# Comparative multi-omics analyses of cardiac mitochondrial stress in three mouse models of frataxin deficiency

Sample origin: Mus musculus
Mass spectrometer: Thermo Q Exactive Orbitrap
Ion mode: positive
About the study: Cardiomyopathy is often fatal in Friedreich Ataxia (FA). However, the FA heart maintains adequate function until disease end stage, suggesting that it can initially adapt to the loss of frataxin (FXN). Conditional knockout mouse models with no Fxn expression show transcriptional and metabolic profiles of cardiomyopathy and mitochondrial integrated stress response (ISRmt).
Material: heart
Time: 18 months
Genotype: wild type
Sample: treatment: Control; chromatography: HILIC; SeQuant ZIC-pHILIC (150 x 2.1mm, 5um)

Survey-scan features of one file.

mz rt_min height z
129.102 2.84 6.6e4 -
173.128 2.84 5.0e4 -
159.076 2.84 4.7e4 -
228.138 2.84 4.1e4 -
183.149 2.84 3.6e4 -
200.201 2.84 3.4e4 -
384.274 2.86 3.4e5 1
238.110 2.86 1.9e5 -
279.170 2.86 8.6e4 -
227.175 2.86 7.8e4 -
142.086 2.86 5.8e4 -
345.238 2.86 4.6e4 -
386.136 2.86 4.5e4 -
316.196 2.86 3.7e4 -
140.107 2.86 3.4e4 -
111.092 2.88 2.6e5 1
143.081 2.88 8.6e4 -
382.258 2.88 8.3e4 -
186.995 2.88 5.2e4 -
206.054 2.88 4.9e4 -
227.139 2.88 4.5e4 -
132.011 2.88 3.5e4 -
269.159 2.88 3.0e4 -
254.094 2.91 4.8e5 1
312.217 2.91 4.0e5 1
264.232 2.91 3.0e5 1
245.186 2.91 2.4e5 -
89.060 2.91 1.0e5 -
536.265 2.91 8.6e4 1
348.274 2.91 8.4e4 -
169.133 2.91 8.1e4 -
133.086 2.91 6.3e4 -
189.052 2.91 6.3e4 -
302.232 2.91 6.2e4 -
120.056 2.91 6.0e4 -
112.076 2.91 5.7e4 -
318.191 2.91 5.4e4 -
116.107 2.91 5.4e4 -
184.169 2.91 5.2e4 -
161.092 2.91 5.0e4 -
445.290 2.91 5.0e4 -
141.066 2.91 4.3e4 -
578.338 2.91 3.4e4 -
353.231 2.91 3.4e4 -
300.217 2.91 3.3e4 -
153.139 2.91 3.2e4 -
174.112 2.91 3.1e4 -
167.093 2.91 3.1e4 -
358.258 2.93 5.6e5 1
155.118 2.93 5.5e5 1
127.087 2.93 4.6e5 -
266.172 2.93 3.5e5 -
298.201 2.93 2.4e5 -
514.283 2.93 1.9e5 1
190.144 2.93 1.6e5 -
425.153 2.93 1.5e5 -
330.263 2.93 1.2e5 -
219.174 2.93 1.2e5 1
356.243 2.93 8.9e4 -
403.171 2.93 7.2e4 -
198.185 2.93 7.1e4 -
187.108 2.93 6.9e4 -
420.197 2.93 5.9e4 -
131.118 2.93 5.6e4 -
497.304 2.93 5.6e4 -
180.175 2.93 5.4e4 -
302.243 2.93 5.2e4 -
172.169 2.93 4.9e4 -
252.158 2.93 4.7e4 -
164.074 2.93 4.6e4 -
137.107 2.93 4.5e4 -
168.113 2.93 4.3e4 -
144.102 2.93 4.2e4 -
333.163 2.93 3.9e4 -
112.050 2.93 3.8e4 -
256.073 2.93 3.8e4 -
346.258 2.93 3.7e4 -
168.138 2.93 3.7e4 -
308.258 2.93 3.6e4 -
342.239 2.93 3.6e4 -
298.186 2.93 3.5e4 -
258.115 2.93 3.5e4 -
231.124 2.93 3.3e4 -
310.200 2.93 3.3e4 -
402.285 2.93 3.1e4 -
143.118 2.93 3.0e4 -
480.278 2.95 3.6e5 1
516.299 2.95 3.3e5 1
538.281 2.95 3.1e5 1
274.165 2.95 2.9e5 -
498.288 2.95 2.4e5 1
250.216 2.95 1.6e5 1
239.139 2.95 9.8e4 -
230.175 2.95 8.1e4 -
515.315 2.95 6.9e4 -
248.163 2.95 6.4e4 -
206.139 2.95 5.2e4 -
343.087 2.95 4.8e4 -
213.123 2.95 4.8e4 -
265.154 2.95 4.7e4 -
